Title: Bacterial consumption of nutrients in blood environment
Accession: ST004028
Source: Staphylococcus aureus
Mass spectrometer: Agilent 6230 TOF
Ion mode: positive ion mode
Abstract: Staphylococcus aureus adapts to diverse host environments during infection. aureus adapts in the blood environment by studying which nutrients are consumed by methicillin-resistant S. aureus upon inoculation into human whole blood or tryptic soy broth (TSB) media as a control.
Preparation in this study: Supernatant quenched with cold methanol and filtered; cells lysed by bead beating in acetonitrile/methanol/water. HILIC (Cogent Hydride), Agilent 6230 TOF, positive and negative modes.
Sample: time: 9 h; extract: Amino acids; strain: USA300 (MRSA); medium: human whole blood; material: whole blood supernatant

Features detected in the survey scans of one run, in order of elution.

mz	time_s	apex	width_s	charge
497.256	7	7.0e3	8	-
466.344	12	7.5e3	5	-
151.126	13	8.0e3	9	-
286.274	14	8.3e3	45	-
230.180	15	7.8e3	24	-
355.228	16	7.4e3	11	-
377.210	16	6.7e3	13	-
466.334	22	8.2e3	13	-
174.142	24	8.2e3	15	-
459.318	24	7.9e3	14	-
350.155	25	7.1e3	6	-
133.120	26	3.2e4	10	-
229.200	26	7.7e3	29	-
403.224	28	7.8e3	20	-
364.328	28	7.3e3	9	-
189.056	29	9.0e3	32	-
426.215	29	7.8e3	21	-
392.291	29	7.5e3	9	-
350.150	30	9.6e3	4	-
164.090	31	1.4e4	20	-
142.109	31	6.8e3	13	-
408.341	32	1.2e4	20	-
425.216	32	8.8e3	22	-
260.171	32	7.3e3	33	-
506.368	32	6.7e3	21	-
421.239	34	8.2e3	49	-
167.096	34	7.4e3	22	-
241.104	34	7.2e3	7	-
151.103	35	1.2e4	27	-
293.178	35	9.4e3	46	-
413.300	38	1.2e4	15	-
125.088	38	9.4e3	41	-
300.206	38	8.9e3	34	-
230.179	38	7.8e3	32	-
539.374	39	1.2e4	6	-
422.308	39	8.8e3	8	-
497.266	39	6.7e3	20	-
407.328	40	7.3e3	8	-
452.382	40	7.1e3	18	-
248.963	43	9.9e3	12	-
289.993	43	7.6e3	6	-
438.030	44	1.9e4	12	-
244.010	44	7.7e3	9	-
381.209	44	7.6e3	8	-
286.080	44	6.8e3	9	-
223.081	45	2.8e4	9	-
433.075	45	1.8e4	12	-
454.005	45	1.3e4	12	-
228.032	45	1.1e4	10	-
249.058	46	7.8e3	8	-
142.113	47	7.8e3	19	-
466.341	48	7.4e3	4	-
488.365	48	7.1e3	7	-
224.105	48	6.8e3	11	-
377.212	48	6.6e3	6	-
365.173	49	1.1e4	10	-
217.196	49	6.8e3	12	-
206.142	50	8.5e3	12	-
255.172	50	8.1e3	10	-
560.073	50	7.5e3	9	-
209.172	50	7.4e3	9	-
419.309	50	7.0e3	13	-
408.184	50	6.8e3	8	-
447.336	51	3.4e4	12	-
492.325	51	1.7e4	8	-
517.359	51	1.2e4	11	-
448.333	51	1.1e4	11	-
414.309	51	7.7e3	9	-
123.091	52	2.3e4	5	-
666.689	52	1.7e4	13	1
535.355	52	1.4e4	6	-
519.353	52	1.3e4	13	-
151.113	52	1.0e4	11	-
644.551	52	9.9e3	10	-
417.314	52	7.5e3	8	-
213.153	52	7.3e3	7	-
439.270	52	7.0e3	10	-
538.343	53	3.6e4	11	-
416.317	53	2.0e4	13	-
496.308	53	2.0e4	14	-
478.298	53	1.7e4	12	-
607.348	53	1.3e4	6	-
540.333	53	1.0e4	20	-
596.378	53	9.3e3	12	-
608.379	53	9.0e3	6	-
771.152	53	8.1e3	41	-
794.608	53	7.7e3	28	-
512.278	53	7.3e3	13	-
604.452	54	3.7e4	9	-
528.409	54	9.9e3	7	-
497.286	54	8.3e3	11	-
598.277	54	7.2e3	20	-
144.121	55	1.9e4	19	-
195.131	55	1.1e4	9	-
91.075	55	8.1e3	12	-
696.347	56	3.8e4	4	-
697.360	56	2.0e4	7	-
766.466	56	1.4e4	6	-
654.341	56	1.3e4	6	-
701.335	56	1.2e4	20	-
